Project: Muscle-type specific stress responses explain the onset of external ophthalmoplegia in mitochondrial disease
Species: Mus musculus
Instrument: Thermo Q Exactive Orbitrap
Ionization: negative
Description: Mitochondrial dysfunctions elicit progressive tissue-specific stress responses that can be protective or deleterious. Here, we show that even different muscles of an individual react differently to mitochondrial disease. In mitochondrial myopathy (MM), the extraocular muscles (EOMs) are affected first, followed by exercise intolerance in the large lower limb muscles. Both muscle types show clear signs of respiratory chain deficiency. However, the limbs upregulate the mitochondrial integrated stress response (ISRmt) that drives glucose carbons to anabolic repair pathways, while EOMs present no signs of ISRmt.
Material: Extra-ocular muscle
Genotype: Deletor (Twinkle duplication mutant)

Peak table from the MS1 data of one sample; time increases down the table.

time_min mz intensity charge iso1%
11.89 156.943 4.3e5 - -
11.89 115.077 3.6e5 - -
11.91 333.059 1.0e6 - -
11.93 134.017 1.1e6 - -
11.93 161.994 5.3e5 - -
11.93 201.986 3.3e5 - -
11.93 355.041 2.5e5 - -
11.93 223.994 1.8e5 - -
11.98 61.006 4.4e6 - -
11.98 190.973 2.8e5 - -
12.00 60.981 3.6e6 - -
12.00 133.008 7.5e5 - -
12.00 133.018 7.2e5 - -
12.02 122.968 2.9e6 - -
12.02 85.030 2.8e5 - -
12.04 56.996 4.9e6 - -
12.06 154.996 1.9e6 - -
12.06 445.053 3.6e5 - -
12.06 72.993 2.6e5 - -
12.08 71.014 1.8e6 - -
12.08 60.998 1.4e6 - -
12.08 252.973 3.4e5 - -
12.10 194.989 7.6e5 - -
12.10 133.009 7.4e5 - -
12.10 260.960 3.6e5 - -
12.12 158.944 5.1e6 - -
12.12 180.952 1.2e6 - -
12.12 202.934 6.5e5 - -
12.12 176.936 4.8e5 - -
12.12 60.022 2.2e5 - -
12.14 118.952 3.5e6 - -
12.14 136.962 1.6e6 - -
12.14 259.022 1.4e6 - -
12.14 194.947 7.1e5 - -
12.14 136.986 4.4e5 - -
12.16 216.928 8.9e5 - -
12.16 503.161 5.5e5 - -
12.16 59.985 2.5e5 - -
12.18 260.892 8.7e5 - -
12.18 425.080 4.6e5 - -
